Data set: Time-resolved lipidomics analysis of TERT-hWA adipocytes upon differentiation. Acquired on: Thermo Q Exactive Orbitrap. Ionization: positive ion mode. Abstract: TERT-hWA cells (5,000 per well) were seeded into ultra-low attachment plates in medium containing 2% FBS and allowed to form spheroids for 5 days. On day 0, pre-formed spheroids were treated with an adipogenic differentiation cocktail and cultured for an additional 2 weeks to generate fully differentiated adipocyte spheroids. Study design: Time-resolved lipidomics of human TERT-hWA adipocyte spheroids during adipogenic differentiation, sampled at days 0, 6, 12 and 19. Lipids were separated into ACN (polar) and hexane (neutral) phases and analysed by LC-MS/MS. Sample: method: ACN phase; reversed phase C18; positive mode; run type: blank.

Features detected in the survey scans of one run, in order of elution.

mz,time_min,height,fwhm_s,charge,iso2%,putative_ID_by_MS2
776.574,1.96,4.0e5,16,1,14,
273.185,1.96,3.4e5,11,1,-,
318.243,1.96,2.0e5,11,-,-,
732.548,2.00,5.7e5,16,1,11,
688.521,2.05,8.6e5,16,1,9,
570.422,2.05,1.6e5,21,1,-,C28H60NO10+
526.396,2.09,1.9e5,21,1,-,C26H56NO9+
644.495,2.13,1.2e6,16,1,8,C32H70NO11+
482.370,2.13,2.7e5,19,1,-,C24H52NO8+
414.184,2.13,2.5e5,567,1,-,
322.295,2.13,2.0e5,21,1,-,
600.469,2.18,1.6e6,16,1,8,
678.479,2.18,2.9e5,16,1,10,
556.443,2.22,2.0e6,16,1,7,
634.453,2.22,5.1e5,16,1,9,Nonoxynol-9; C33H60O10 [M+NH4]+
438.343,2.22,2.8e5,19,1,-,C22H48NO7+
512.416,2.27,2.4e6,16,1,6,C26H58NO8+
394.317,2.27,2.5e5,19,1,-,
368.280,2.27,1.7e5,14,1,-,
590.427,2.31,9.7e5,16,1,6,
468.390,2.36,2.8e6,16,1,4,
546.401,2.36,1.6e6,16,1,7,C29H56NO8+
448.291,2.36,9.4e5,11,1,-,
403.233,2.36,5.5e5,11,1,-,
425.215,2.36,3.7e5,11,-,-,
424.364,2.40,2.9e6,16,1,4,
502.374,2.40,2.7e6,16,1,5,
530.406,2.40,1.5e5,16,1,-,
458.348,2.49,3.2e6,16,1,5,
380.337,2.49,2.4e6,16,1,3,
408.369,2.49,5.4e5,19,1,-,
486.379,2.49,5.0e5,16,1,-,
363.311,2.49,2.9e5,16,1,-,C20H43O5+
373.238,2.49,1.4e5,21,1,-,
414.322,2.58,2.9e6,16,1,3,
336.311,2.58,1.5e6,16,1,2,
442.353,2.58,9.0e5,16,1,-,
364.342,2.58,7.7e5,16,1,-,
319.285,2.58,2.9e5,16,1,-,
368.280,2.58,2.7e5,13,1,-,
340.249,2.58,2.5e5,13,1,-,
397.295,2.58,1.8e5,16,-,-,
308.222,2.58,1.6e5,11,-,-,
540.412,2.58,1.5e5,11,-,-,
370.296,2.63,1.7e6,16,1,3,C21H40NO4+
398.327,2.63,9.9e5,16,1,-,
314.342,2.63,2.4e5,16,1,-,
732.548,2.63,1.4e5,16,1,-,
343.204,2.67,2.2e6,13,1,-,C18H32O4P+
388.262,2.67,1.7e6,13,1,-,
320.316,2.67,4.8e5,19,1,-,
360.230,2.67,2.2e5,11,-,-,
496.385,2.67,2.1e5,11,1,-,
354.301,2.71,2.4e5,19,1,-,
326.269,2.71,2.4e5,19,1,-,
331.225,2.71,2.3e5,19,1,-,
688.521,2.71,1.9e5,16,1,-,
284.332,2.71,1.4e5,93,1,-,
644.495,2.76,2.7e5,16,1,-,
452.359,2.76,2.3e5,13,1,-,
600.469,2.85,3.6e5,16,1,-,
556.443,2.89,5.2e5,16,1,-,
408.333,2.89,2.7e5,13,-,-,
408.230,2.94,4.5e5,85,1,-,
512.417,2.98,6.2e5,19,1,5,C26H58NO8+
414.301,2.98,1.4e5,8,-,-,
468.390,3.07,7.8e5,16,1,4,C24H54NO7+
364.306,3.07,2.9e5,13,1,-,
604.443,3.07,1.8e5,13,1,-,C32H62NO9+
424.364,3.16,8.9e5,16,1,-,
334.332,3.16,3.1e5,83,1,39,
530.349,3.16,2.6e5,13,1,-,
560.417,3.20,2.9e5,11,1,-,
306.301,3.20,2.8e5,77,1,-,
289.274,3.20,2.1e5,72,1,-,
380.338,3.25,8.9e5,16,1,-,
376.319,3.25,1.6e5,29,-,-,
399.395,3.25,1.5e5,29,1,-,
508.189,3.25,1.5e5,27,1,24,
363.311,3.25,1.4e5,13,-,-,
336.311,3.34,7.8e5,16,1,-,
516.390,3.34,4.0e5,13,1,-,
319.285,3.34,2.8e5,16,1,-,
352.321,3.38,4.9e5,19,1,-,
397.379,3.38,3.4e5,19,1,-,
374.303,3.38,3.4e5,19,1,-,
275.259,3.47,4.8e5,16,1,-,
320.316,3.47,4.7e5,19,1,-,
292.285,3.47,4.5e5,19,1,-,
359.222,3.52,2.0e6,13,1,-,C22H31O4+
404.280,3.52,7.2e5,13,1,-,
472.364,3.52,4.2e5,11,1,-,
315.232,3.56,7.9e5,11,1,-,
360.311,3.65,7.4e5,11,1,-,
315.253,3.65,4.8e5,11,1,-,Dibutyl sebacate; C18H34O4 [M+H]+
332.280,3.65,2.9e5,11,-,-,
337.235,3.65,2.6e5,11,-,-,
428.338,3.70,3.8e5,13,1,-,
328.358,3.83,1.4e5,206,-,-,
672.527,3.92,1.4e5,13,1,-,
544.401,3.96,1.9e6,13,1,7,
499.343,3.96,1.8e6,13,1,6,C31H47O5+
521.325,3.96,3.9e5,13,1,-,
481.332,3.96,3.2e5,13,1,-,C31H45O4+
384.311,3.96,2.2e5,13,-,-,
628.501,4.01,1.7e5,16,1,-,
367.227,4.09,3.2e6,16,1,3,C24H31O3+
412.285,4.09,1.5e6,19,-,-,
374.269,4.09,4.0e5,8,1,-,
402.301,4.09,2.6e5,8,-,-,
584.474,4.09,2.6e5,19,1,-,
540.448,4.18,3.4e5,21,1,-,C28H62NO8+
413.289,4.23,4.0e5,19,-,-,
389.209,4.23,3.9e5,16,1,-,
376.319,4.23,3.5e5,16,1,-,
399.395,4.23,3.4e5,16,1,-,
354.337,4.23,3.1e5,19,1,-,
384.254,4.23,2.9e5,8,-,-,C24H34NO3+
645.467,4.23,1.6e5,11,2,-,
496.422,4.27,4.2e5,27,1,-,C26H58NO7+
554.177,4.27,3.4e5,24,1,29,
623.454,4.27,1.5e5,13,2,-,
582.208,4.27,1.4e5,21,1,38,
601.441,4.32,1.8e5,13,2,-,
452.395,4.40,5.3e5,37,1,-,
579.428,4.40,2.1e5,11,2,-,
557.414,4.45,1.9e5,13,2,-,
535.401,4.49,1.9e5,13,2,-,
408.369,4.54,5.3e5,45,1,-,
504.325,4.58,3.2e5,11,-,-,
513.388,4.58,1.8e5,13,2,-,
491.375,4.62,2.0e5,13,2,-,
364.343,4.67,4.8e5,19,1,-,
392.374,4.67,1.4e5,83,1,-,
431.385,4.76,1.5e6,11,1,-,
408.310,4.76,8.8e5,13,1,-,
424.283,4.76,1.7e5,11,-,-,
429.406,4.76,1.4e5,112,-,-,
393.290,4.80,2.5e5,27,1,-,
348.348,4.80,1.8e5,19,-,-,
303.290,4.80,1.6e5,19,-,-,C18H39O3+
374.222,4.85,2.1e5,11,-,-,
363.253,4.85,1.4e5,102,1,-,
747.534,5.03,1.4e5,8,-,-,
406.330,5.07,1.7e5,110,1,-,C23H45NNaO3+
725.521,5.07,1.7e5,14,2,-,
431.385,5.12,1.0e6,14,1,-,
384.348,5.12,1.5e5,110,-,-,
409.313,5.12,1.5e5,14,-,-,
703.508,5.16,1.8e5,11,2,-,
681.495,5.21,2.3e5,14,2,-,
659.482,5.25,2.0e5,13,2,-,
448.322,5.30,1.1e6,11,1,-,
628.195,5.30,4.6e5,19,1,36,
637.469,5.30,2.3e5,13,2,-,
615.456,5.34,3.2e5,13,2,-,
284.295,5.43,8.9e5,16,1,-,
593.443,5.43,2.8e5,13,2,-,
634.447,5.48,3.2e5,11,-,-,
571.430,5.48,2.5e5,13,2,-,
571.379,5.48,2.0e5,11,-,-,
472.379,5.48,1.9e5,75,-,-,
549.417,5.52,2.3e5,13,2,-,
803.544,5.57,5.7e5,49,1,14,
454.293,5.61,4.3e5,81,-,-,
527.403,5.61,2.0e5,11,2,-,
391.285,5.66,1.7e7,70,1,-,
413.267,5.66,9.6e6,78,1,4,
429.241,5.66,2.1e6,78,1,6,
422.327,5.66,3.4e5,84,1,-,
450.358,5.66,2.1e5,76,1,-,
505.390,5.66,1.6e5,16,-,-,
457.331,5.66,1.5e5,8,-,-,
436.343,5.70,1.7e7,73,1,5,
310.311,5.70,3.9e5,13,1,-,
492.405,5.70,3.9e5,60,1,-,
591.401,5.70,2.1e5,54,-,-,
455.297,5.75,1.4e5,67,-,-,
483.377,5.75,1.4e5,11,-,-,
391.258,5.75,1.4e5,65,1,-,
783.575,5.79,1.3e6,14,1,15,
763.606,5.79,1.2e6,8,1,-,C44H84NaO8+
402.358,5.79,5.9e5,14,1,-,
416.403,5.79,1.5e5,11,-,-,
371.316,5.84,2.5e7,11,1,3,Di(2-ethylhexyl) adipate; C22H42O4 [M+H]+
416.374,5.84,2.4e7,14,1,4,
393.298,5.84,1.8e7,11,1,3,
388.343,5.84,1.1e7,11,1,3,C22H46NO4+
409.272,5.84,2.0e6,11,1,6,
259.191,5.84,5.9e5,14,1,-,
472.436,5.84,3.7e5,14,1,-,
444.405,5.84,3.0e5,14,-,-,
458.421,5.84,2.3e5,14,-,-,
430.390,5.84,2.0e5,14,-,-,
550.390,5.84,1.6e5,11,-,-,
336.326,5.88,3.7e5,11,1,-,
368.883,5.88,1.8e5,747,-,-,
590.398,5.93,4.9e5,54,-,-,
562.366,5.93,2.8e5,54,-,-,
545.340,5.97,3.7e5,57,-,-,
